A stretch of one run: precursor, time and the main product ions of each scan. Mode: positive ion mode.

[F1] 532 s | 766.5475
133.1006: 8
164.0079: 5
184.0737: 40
185.0748: 6
263.2334: 5
307.2543: 7
330.2785: 5
339.2917: 23
340.2866: 7
625.5217: 100
626.5239: 53

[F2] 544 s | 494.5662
452.3627: 5
494.5686: 100

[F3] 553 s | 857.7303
165.0914: 100
166.0930: 7
175.0764: 5
177.0897: 5
179.1070: 29
184.0751: 14
219.1413: 6
307.2640: 8
428.3612: 7
429.3677: 8
441.3742: 29
442.3783: 8
443.3884: 50
444.3886: 15
591.4432: 8
593.4604: 5
631.4786: 5
857.7344: 37

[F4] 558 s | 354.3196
86.0973: 7
124.9991: 19
147.0855: 5
184.0735: 100
185.0757: 5
236.2392: 7
264.2701: 67
265.2717: 10

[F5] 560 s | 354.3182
124.9982: 10
147.0862: 4
184.0734: 100
185.0758: 8
236.2427: 9
264.2684: 53
265.2722: 10

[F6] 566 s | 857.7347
165.0913: 100
166.0939: 12
175.0747: 5
179.1062: 16
184.0741: 5
307.2642: 7
428.3683: 5
429.3727: 7
430.3794: 5
441.3735: 29
442.3755: 10
443.3898: 34
444.3904: 11
590.4313: 7
591.4377: 9
592.4394: 5
631.4719: 6
857.7353: 48

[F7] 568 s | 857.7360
165.0910: 100
166.0952: 8
175.0762: 5
177.0905: 5
179.1064: 13
205.1240: 4
307.2604: 4
427.3613: 5
428.3663: 6
429.3738: 7
430.3796: 5
441.3724: 31
442.3765: 9
443.3895: 28
444.3913: 8
591.4425: 7
631.4719: 6
857.7333: 39

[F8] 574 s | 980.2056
133.0859: 13
166.0895: 6
177.1108: 7
245.2267: 8
263.2354: 16
282.2806: 16
306.2794: 42
307.2643: 100
308.2672: 22
309.2767: 8
548.3589: 7
575.5032: 26
576.5124: 8
599.4991: 6
789.4507: 27
790.4529: 9
833.4688: 7
980.2076: 83

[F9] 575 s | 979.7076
133.0873: 12
177.1123: 8
245.2266: 9
263.2349: 11
282.2772: 9
306.2788: 32
307.2634: 100
308.2660: 32
309.2733: 7
548.3554: 8
575.5026: 19
576.5055: 8
789.4520: 24
790.4525: 15
833.4794: 8
976.0073: 8
976.3490: 9
979.7085: 67

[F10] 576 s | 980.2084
133.0890: 9
245.2281: 12
263.2369: 18
282.2781: 21
306.2795: 37
307.2635: 89
308.2685: 21
548.3569: 9
548.8562: 7
575.5030: 19
576.5103: 5
599.5078: 8
789.4432: 21
790.4513: 9
833.4787: 11
976.3391: 9
976.6839: 7
980.2076: 100

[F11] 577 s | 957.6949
89.0613: 8
133.0844: 15
137.1361: 6
165.0904: 10
179.1056: 16
245.2271: 14
263.2363: 18
307.2635: 100
308.2658: 28
443.3886: 44
444.3934: 11
516.4411: 52
517.4424: 22
677.4444: 6
745.4201: 28
746.4232: 6
789.4370: 8
957.6978: 48

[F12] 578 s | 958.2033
133.0872: 17
165.0937: 13
166.0935: 7
179.1065: 20
245.2275: 10
263.2366: 19
307.2646: 100
308.2698: 24
443.3869: 27
444.3919: 8
516.4441: 70
517.4467: 20
526.3412: 7
583.4743: 7
745.4178: 15
746.4207: 8
789.4507: 7
958.1956: 66

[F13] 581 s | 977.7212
133.0845: 12
177.1128: 6
245.2250: 9
263.2377: 23
264.2418: 8
282.2756: 7
306.2784: 22
307.2635: 100
308.2677: 21
309.2705: 6
548.3536: 9
548.8549: 6
575.5057: 14
576.5120: 5
789.4477: 21
790.4462: 8
833.4724: 6
976.0045: 12

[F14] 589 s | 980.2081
133.0892: 7
137.1331: 5
245.2262: 7
263.2377: 20
282.2814: 8
306.2812: 23
307.2633: 86
308.2664: 18
309.2758: 5
548.3558: 8
575.5062: 13
576.5076: 7
599.5104: 6
699.4661: 5
789.4434: 28
790.4473: 13
833.4758: 7
980.2091: 100

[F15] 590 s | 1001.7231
89.0602: 6
133.0869: 12
161.1316: 4
177.1132: 7
193.1592: 3
195.1233: 4
245.2268: 7
263.2363: 12
264.2401: 5
283.1775: 4
306.2792: 6
307.2632: 100
308.2679: 20
309.2770: 6
601.5181: 5
833.4738: 11
834.4791: 5
1001.7177: 29

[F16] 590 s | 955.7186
89.0608: 7
133.0860: 13
165.0918: 10
177.1131: 10
179.1072: 7
245.2286: 8
263.2369: 18
307.2634: 100
308.2646: 21
309.2744: 7
443.3890: 21
444.3971: 6
516.4416: 39
517.4432: 15
526.3435: 6
745.4185: 23
789.4474: 7
953.6912: 5

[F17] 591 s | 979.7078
133.0865: 12
166.0905: 7
177.1120: 6
245.2272: 9
263.2372: 15
282.2810: 6
306.2808: 17
307.2637: 100
308.2660: 17
548.3572: 8
575.5010: 14
789.4467: 32
790.4476: 10
833.4700: 7
976.0150: 8
976.3565: 7
976.6789: 7
979.7040: 78

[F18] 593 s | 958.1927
133.0868: 13
165.0911: 10
166.0908: 6
177.1136: 6
179.1068: 17
245.2260: 11
263.2380: 18
307.2630: 92
308.2666: 29
443.3898: 28
444.3929: 9
516.4405: 53
517.4472: 19
530.4591: 5
745.4200: 26
746.4209: 7
789.4409: 8
958.1931: 100

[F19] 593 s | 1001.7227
81.0713: 5
95.0857: 4
133.0864: 15
175.1480: 4
177.1118: 8
195.1230: 5
245.2271: 10
263.2357: 18
264.2423: 5
306.2806: 5
307.2634: 100
308.2677: 35
309.2806: 7
599.4948: 5
833.4718: 11
834.4795: 8
999.6924: 5
1001.7220: 40

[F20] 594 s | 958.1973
89.0608: 5
133.0869: 12
165.0902: 9
177.1118: 7
179.1072: 13
245.2283: 11
263.2379: 13
307.2631: 100
308.2683: 19
443.3885: 26
444.3946: 7
516.4417: 48
517.4434: 19
526.3415: 7
745.4218: 26
746.4262: 7
789.4498: 8
958.1944: 100

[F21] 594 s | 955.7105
89.0614: 5
133.0873: 14
165.0913: 5
177.1131: 10
179.1055: 7
245.2256: 11
263.2364: 18
283.1726: 5
307.2628: 100
308.2667: 19
309.2726: 6
443.3884: 18
516.4425: 38
517.4454: 9
537.3298: 5
745.4179: 20
746.4233: 7
789.4462: 6

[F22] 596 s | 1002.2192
89.0589: 4
133.0866: 8
137.1309: 3
177.1119: 4
195.1235: 4
239.1470: 3
245.2265: 9
263.2373: 14
306.2792: 5
307.2638: 100
308.2665: 20
309.2779: 7
351.2906: 3
833.4686: 10
834.4716: 5
905.0474: 3
999.3665: 3
1002.2195: 39

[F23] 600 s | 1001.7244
89.0602: 3
133.0856: 9
166.0887: 3
177.1124: 6
195.1213: 3
211.1685: 3
245.2274: 9
263.2375: 16
264.2408: 4
306.2819: 4
307.2631: 100
308.2673: 27
309.2761: 8
833.4667: 8
834.4666: 6
905.5533: 4
999.6795: 4
1001.7181: 31

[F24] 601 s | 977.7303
89.0605: 5
133.0863: 11
177.1136: 6
245.2275: 8
263.2379: 18
264.2670: 4
306.2788: 11
307.2634: 100
308.2660: 22
309.2681: 4
548.3502: 5
559.3455: 4
575.5020: 7
789.4473: 23
790.4539: 9
833.4682: 6
975.6791: 7
976.0086: 9

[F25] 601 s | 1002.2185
89.0611: 6
133.0858: 11
166.0907: 3
177.1127: 4
195.1223: 3
245.2286: 7
263.2367: 17
264.2408: 4
306.2802: 4
307.2634: 100
308.2669: 24
309.2742: 7
570.3664: 4
570.8721: 3
833.4698: 12
834.4686: 4
999.3551: 3
1002.2193: 41

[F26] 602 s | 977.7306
133.0862: 13
177.1114: 6
195.1231: 5
239.1500: 5
245.2264: 11
263.2359: 19
306.2815: 11
307.2633: 100
308.2667: 24
309.2785: 6
548.3579: 5
559.3464: 5
575.5054: 8
789.4446: 24
790.4467: 9
833.4705: 6
975.6744: 7
976.0090: 10

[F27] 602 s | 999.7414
89.0626: 5
95.0876: 4
133.0874: 13
161.1337: 3
177.1132: 7
195.1237: 3
239.1470: 3
245.2281: 9
263.2364: 18
307.2635: 100
308.2661: 23
309.2765: 9
333.2812: 3
351.2869: 4
570.3635: 4
701.3901: 3
833.4736: 11
834.4847: 4

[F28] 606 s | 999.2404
89.0610: 4
133.0863: 9
147.1169: 4
151.1090: 3
165.1281: 3
177.1129: 8
195.1244: 3
239.1503: 3
245.2246: 6
263.2370: 10
281.2479: 3
289.2539: 3
307.2629: 100
308.2669: 18
309.2733: 6
351.2903: 3
833.4697: 10
834.4719: 4

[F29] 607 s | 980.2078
133.0868: 7
177.1117: 4
245.2262: 9
263.2374: 12
282.2780: 5
306.2809: 10
307.2632: 80
308.2668: 24
309.2729: 4
548.3553: 7
559.3440: 5
575.5035: 6
789.4464: 24
790.4492: 10
833.4739: 8
976.3499: 5
976.6783: 5
980.2073: 100

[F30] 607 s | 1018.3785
133.0861: 14
177.1095: 5
188.1040: 4
195.1227: 4
239.1494: 4
245.2280: 10
263.2357: 12
307.2630: 100
308.2668: 25
309.2728: 7
927.0667: 4
961.6791: 4
1014.3619: 4
1014.7318: 10
1015.2260: 14
1015.7197: 10
1016.2386: 6
1016.7466: 7

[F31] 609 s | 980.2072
133.0869: 9
166.0894: 4
177.1137: 5
245.2267: 7
263.2357: 16
306.2798: 7
307.2639: 85
308.2662: 16
309.2733: 4
548.3549: 5
559.3447: 4
575.5046: 5
789.4468: 22
790.4517: 9
833.4706: 7
976.3458: 4
976.6820: 4
980.2084: 100

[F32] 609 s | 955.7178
89.0602: 5
133.0862: 16
165.0910: 5
177.1120: 10
179.1082: 6
245.2260: 13
263.2375: 20
307.2635: 100
308.2672: 20
309.2744: 7
443.3877: 14
516.4442: 25
517.4447: 6
526.3414: 5
526.8458: 5
745.4185: 25
746.4252: 8
789.4406: 7

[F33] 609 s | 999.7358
89.0616: 4
133.0875: 11
151.1467: 3
163.1477: 3
177.1139: 6
195.1215: 6
221.1388: 4
245.2257: 11
263.2377: 20
264.2415: 3
307.2637: 100
308.2665: 23
309.2757: 4
351.2923: 3
789.4510: 3
833.4735: 11
834.4780: 4
877.4977: 3

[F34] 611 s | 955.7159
89.0600: 7
133.0855: 16
165.0903: 5
177.1116: 6
179.1074: 8
245.2268: 14
263.2366: 22
307.2635: 100
308.2664: 25
443.3892: 14
516.4413: 26
517.4468: 8
526.3405: 5
537.3326: 6
745.4222: 24
746.4213: 9
789.4456: 9
818.0754: 5

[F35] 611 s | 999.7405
89.0620: 3
123.1173: 3
133.0858: 15
166.0906: 4
177.1122: 6
195.1246: 4
239.1474: 3
245.2270: 8
263.2388: 16
264.2410: 4
307.2635: 100
308.2663: 20
309.2787: 5
351.2884: 3
570.3651: 3
570.8630: 3
833.4722: 13
834.4763: 4

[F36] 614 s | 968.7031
89.0582: 3
133.0860: 13
177.1109: 5
195.1259: 4
239.1518: 5
245.2270: 9
263.2378: 15
283.1751: 4
307.2629: 100
308.2663: 18
309.2757: 4
429.3741: 10
430.3802: 5
789.4495: 8
965.6660: 4
966.0084: 4
966.3409: 4
967.0079: 3

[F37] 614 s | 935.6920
89.0611: 7
109.1021: 3
133.0857: 13
161.1307: 3
163.1515: 3
177.1133: 9
245.2247: 8
263.2381: 20
307.2634: 100
308.2667: 25
309.2779: 7
311.2952: 4
569.3138: 3
701.3969: 9
745.4165: 5
931.9731: 6
932.3248: 6
935.6817: 22

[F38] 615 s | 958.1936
133.0870: 9
177.1124: 5
179.1051: 7
245.2273: 9
263.2373: 17
307.2640: 92
308.2673: 20
309.2741: 6
443.3899: 11
516.4428: 27
517.4424: 9
526.3407: 5
526.8445: 4
745.4202: 25
746.4213: 8
789.4482: 9
817.5748: 5
958.1954: 100

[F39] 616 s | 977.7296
133.0851: 10
177.1118: 5
245.2262: 13
263.2364: 22
264.2415: 4
306.2787: 5
307.2634: 100
308.2669: 22
309.2740: 7
548.3531: 10
548.8538: 5
559.3429: 4
699.4693: 5
789.4449: 27
790.4446: 9
833.4712: 6
975.6802: 6
976.0115: 10

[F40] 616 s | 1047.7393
89.0597: 5
133.0860: 15
177.1127: 12
195.1254: 6
239.1487: 11
245.2266: 9
263.2368: 15
307.2638: 100
308.2680: 34
309.2777: 8
327.2006: 6
990.6879: 7
991.0185: 6
1043.7235: 7
1044.0502: 4
1044.3899: 6
1045.7491: 5
1046.2305: 6

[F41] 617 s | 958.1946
133.0870: 12
177.1127: 8
179.1069: 8
245.2262: 14
263.2377: 19
307.2630: 100
308.2666: 22
309.2724: 5
443.3895: 13
444.3939: 5
516.4434: 25
517.4439: 11
526.3442: 5
537.3329: 5
745.4196: 27
746.4260: 12
789.4463: 9
958.1937: 93

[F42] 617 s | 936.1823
89.0614: 4
95.0862: 4
133.0871: 13
177.1128: 7
195.1232: 6
245.2274: 5
263.2361: 12
307.2639: 100
308.2658: 27
309.2781: 7
311.2934: 7
351.2867: 3
701.3937: 7
702.3950: 3
745.4216: 3
932.3199: 4
932.6562: 6
936.1823: 27

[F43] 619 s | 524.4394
165.0913: 24
191.1380: 20
192.1440: 3
522.5272: 6
522.5983: 100

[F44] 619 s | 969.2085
89.0607: 6
133.0878: 13
177.1096: 10
195.1253: 4
239.1497: 4
245.2265: 7
263.2375: 13
264.2417: 4
307.2638: 100
308.2663: 24
309.2766: 5
351.2885: 4
429.3741: 10
430.3777: 3
789.4410: 9
790.4529: 4
965.6747: 4
966.3372: 4

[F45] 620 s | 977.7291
133.0877: 12
151.1117: 4
177.1125: 6
245.2263: 11
263.2381: 17
306.2788: 6
307.2638: 100
308.2664: 20
309.2749: 5
548.3544: 7
548.8575: 4
699.4669: 5
789.4468: 29
790.4507: 8
833.4754: 6
834.4733: 4
975.6758: 7
976.0162: 10

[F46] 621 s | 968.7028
89.0604: 4
133.0872: 14
163.1473: 3
177.1112: 7
195.1237: 5
239.1489: 6
245.2258: 9
263.2368: 18
283.1753: 3
307.2633: 100
308.2676: 22
309.2727: 5
429.3757: 7
789.4461: 9
790.4518: 3
965.6631: 5
966.3380: 4
966.6892: 4

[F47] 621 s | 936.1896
89.0619: 5
95.0868: 4
133.0864: 13
177.1113: 9
195.1245: 4
221.1364: 4
245.2254: 10
263.2385: 16
283.1720: 4
307.2637: 100
308.2678: 19
309.2752: 5
311.2918: 6
701.3918: 8
745.4143: 4
932.3246: 5
932.6563: 5
936.1823: 28

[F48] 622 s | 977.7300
89.0603: 4
133.0860: 8
166.0919: 4
177.1119: 5
188.1035: 4
195.1230: 4
245.2270: 7
263.2376: 19
264.2398: 4
307.2636: 100
308.2667: 20
309.2756: 4
548.3538: 9
789.4471: 26
790.4511: 8
833.4725: 6
975.6775: 5
976.0073: 9

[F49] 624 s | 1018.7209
89.0608: 4
133.0864: 13
177.1121: 7
195.1227: 7
239.1509: 5
245.2278: 9
263.2375: 13
283.1735: 4
307.2632: 100
308.2681: 24
309.2731: 6
351.2913: 5
1014.7211: 8
1015.0428: 4
1015.2256: 14
1015.7297: 11
1016.2341: 8
1016.7476: 5

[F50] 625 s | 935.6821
89.0619: 6
133.0876: 16
165.0920: 4
177.1102: 8
195.1246: 4
239.1497: 4
245.2256: 9
263.2384: 16
307.2635: 100
308.2674: 20
309.2752: 7
311.2939: 5
701.3962: 7
702.3958: 3
931.9806: 3
932.3128: 5
932.6600: 5
935.6758: 22

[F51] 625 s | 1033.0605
89.0596: 4
133.0863: 9
177.1122: 8
195.1227: 4
239.1497: 6
245.2281: 8
263.2366: 10
264.2391: 3
283.1778: 5
307.2637: 100
308.2675: 22
309.2774: 9
351.2922: 3
976.0043: 4
976.3511: 4
1029.0341: 3
1029.3785: 3
1029.7208: 3

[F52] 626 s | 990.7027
89.0617: 6
133.0871: 17
177.1102: 5
179.1433: 3
195.1234: 7
239.1488: 5
245.2262: 7
263.2369: 16
264.2403: 4
283.1740: 3
307.2629: 100
308.2662: 26
309.2766: 8
351.2891: 3
821.6174: 4
833.4821: 4
988.1990: 3
990.6891: 13

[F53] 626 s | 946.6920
89.0606: 5
133.0869: 16
165.0912: 41
166.0953: 8
177.1128: 8
195.1230: 5
239.1509: 6
245.2282: 9
263.2361: 13
307.2639: 100
308.2668: 24
309.2759: 5
516.4414: 89
517.4440: 29
518.4485: 5
745.4233: 9
789.4491: 5
944.8057: 19

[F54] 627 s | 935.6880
89.0612: 7
123.1179: 3
133.0872: 17
177.1137: 7
245.2256: 9
263.2362: 13
307.2635: 100
308.2677: 22
309.2743: 8
311.2960: 7
515.3206: 3
701.3972: 4
702.3987: 5
745.4226: 5
931.6517: 3
932.3164: 5
932.6523: 5
935.6754: 22

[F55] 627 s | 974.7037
133.0864: 11
144.0772: 3
163.1503: 3
177.1127: 6
188.1041: 5
239.1478: 3
245.2271: 11
263.2376: 21
281.2483: 4
283.1768: 3
307.2636: 100
308.2678: 24
309.2746: 5
548.3515: 6
548.8598: 3
789.4442: 24
790.4474: 8
833.4701: 7

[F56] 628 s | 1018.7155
89.0608: 4
133.0865: 17
177.1140: 4
195.1245: 5
239.1489: 5
245.2268: 8
263.2372: 12
264.2396: 3
281.2485: 3
283.1738: 4
307.2636: 100
308.2684: 22
309.2757: 7
1014.7298: 7
1015.2258: 12
1015.7307: 11
1016.2326: 6
1016.7487: 4

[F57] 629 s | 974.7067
89.0607: 5
133.0864: 8
177.1133: 8
188.1035: 5
195.1229: 3
239.1477: 4
245.2258: 11
263.2372: 20
264.2404: 4
283.1767: 3
307.2633: 100
308.2664: 23
309.2749: 5
548.3564: 9
559.3452: 3
789.4448: 28
790.4490: 10
833.4709: 7

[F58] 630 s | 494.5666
167.0722: 2
187.0370: 38
188.0404: 4
205.0496: 3
242.2815: 1
270.3144: 1
453.3357: 13
454.3368: 4
492.5569: 3
494.5658: 100

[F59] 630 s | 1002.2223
89.0598: 4
133.0869: 8
163.1493: 3
177.1102: 7
195.1227: 4
245.2271: 9
263.2362: 18
264.2409: 3
289.2560: 4
307.2636: 100
308.2669: 25
309.2765: 8
570.8723: 3
789.4417: 4
833.4717: 12
834.4802: 5
999.6931: 3
1002.2185: 43

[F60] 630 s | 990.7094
89.0604: 5
133.0871: 14
175.1488: 2
177.1115: 5
195.1235: 6
239.1484: 6
245.2276: 7
263.2367: 15
264.2420: 3
283.1729: 4
289.2507: 3
307.2632: 100
308.2669: 26
309.2734: 5
351.2921: 3
821.6136: 4
833.4643: 3
988.6952: 3

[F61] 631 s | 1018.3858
89.0612: 5
95.0861: 3
133.0877: 13
177.1128: 9
195.1213: 3
239.1499: 3
245.2276: 8
263.2378: 11
264.2419: 3
307.2632: 100
308.2675: 23
309.2778: 7
877.4998: 4
1014.7177: 10
1015.2263: 13
1015.7285: 11
1016.2264: 5
1016.7400: 6

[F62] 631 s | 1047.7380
89.0615: 4
133.0866: 15
177.1130: 9
195.1230: 5
239.1484: 7
245.2257: 7
263.2382: 9
283.1757: 5
306.2084: 3
307.2633: 100
308.2665: 18
309.2756: 6
327.1998: 5
990.6925: 3
1043.7136: 4
1044.0446: 5
1044.3870: 3
1045.7421: 3

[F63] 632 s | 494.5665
187.0371: 51
188.0401: 5
205.0467: 2
270.3123: 2
453.3334: 15
454.3379: 5
492.5536: 2
494.5658: 100

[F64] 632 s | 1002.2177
133.0876: 11
144.0786: 3
177.1137: 5
195.1238: 3
239.1498: 4
245.2256: 8
263.2376: 15
264.2388: 3
283.1744: 3
307.2629: 100
308.2670: 24
309.2754: 5
570.3687: 3
789.4436: 4
833.4717: 12
834.4780: 4
877.4949: 3
1002.2206: 40

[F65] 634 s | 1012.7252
89.0604: 4
133.0867: 11
177.1135: 9
195.1232: 6
239.1510: 4
245.2265: 7
263.2372: 13
264.2412: 2
283.1759: 3
307.2638: 100
308.2658: 20
309.2759: 9
333.2791: 2
1010.7111: 2

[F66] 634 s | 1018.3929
89.0598: 4
133.0858: 11
177.1133: 5
195.1224: 3
239.1514: 4
245.2276: 7
263.2368: 14
283.1754: 4
307.2634: 100
308.2667: 21
309.2758: 7
351.2884: 4
877.4987: 3
1014.7145: 7
1015.2300: 9
1015.7310: 9
1016.2272: 4
1016.7415: 4

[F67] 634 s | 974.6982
133.0867: 12
144.0769: 3
149.1346: 3
177.1133: 4
239.1493: 4
245.2267: 9
246.2311: 3
263.2370: 19
264.2416: 3
281.2473: 3
307.2636: 100
308.2662: 22
309.2743: 5
548.3545: 6
657.3645: 3
789.4460: 25
790.4492: 8
833.4722: 7

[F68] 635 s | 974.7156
89.0610: 4
109.1022: 3
133.0858: 9
144.0769: 3
166.0905: 4
177.1120: 6
195.1220: 4
239.1528: 4
245.2264: 7
263.2366: 16
281.2482: 3
307.2637: 100
308.2661: 18
309.2740: 5
548.3551: 6
789.4453: 22
790.4509: 8
833.4691: 5

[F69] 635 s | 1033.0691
89.0604: 4
133.0869: 16
175.1480: 2
177.1125: 8
195.1247: 5
239.1462: 5
245.2272: 6
263.2375: 13
283.1746: 5
289.2506: 4
307.2633: 100
308.2669: 19
309.2764: 6
327.2041: 3
333.2798: 3
439.3425: 3
1029.3821: 3
1029.7131: 2

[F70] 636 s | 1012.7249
89.0606: 3
109.1026: 2
133.0866: 12
161.1317: 3
177.1126: 6
195.1230: 5
239.1482: 5
245.2257: 6
263.2361: 11
264.2390: 3
283.1750: 3
307.2638: 100
308.2664: 24
309.2755: 7
333.2787: 2
351.2893: 2
926.5618: 3
1010.7051: 3

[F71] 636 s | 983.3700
89.0611: 4
133.0855: 10
177.1124: 5
195.1230: 5
239.1523: 4
245.2240: 4
263.2381: 6
307.2633: 61
308.2683: 14
559.3499: 5
699.4641: 5
699.9651: 4
839.5901: 4
979.7072: 72
980.2075: 100
980.7096: 77
981.2105: 35
981.7123: 17

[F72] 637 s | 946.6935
133.0865: 15
165.0914: 32
166.0939: 5
177.1129: 10
239.1480: 4
245.2243: 9
263.2376: 14
264.2421: 5
283.1766: 5
307.2635: 100
308.2660: 22
309.2731: 5
516.4423: 68
517.4458: 24
745.4157: 13
746.4211: 4
789.4476: 5
944.8082: 16

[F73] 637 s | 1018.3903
89.0602: 4
133.0869: 12
177.1125: 6
195.1229: 5
239.1492: 6
245.2254: 10
263.2374: 12
264.2398: 3
283.1760: 4
307.2634: 100
308.2657: 19
309.2772: 7
877.5015: 3
1014.7291: 7
1015.2256: 10
1015.7258: 8
1016.2372: 7
1016.7422: 4

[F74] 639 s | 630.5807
200.2380: 100
201.2395: 14
202.2436: 3
327.2520: 2
355.2821: 7
383.3150: 3
431.3574: 5
523.4745: 5

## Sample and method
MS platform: maXis
Run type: blank
Method: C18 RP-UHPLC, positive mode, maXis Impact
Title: GFOP - Food - Plate8 normalLQ
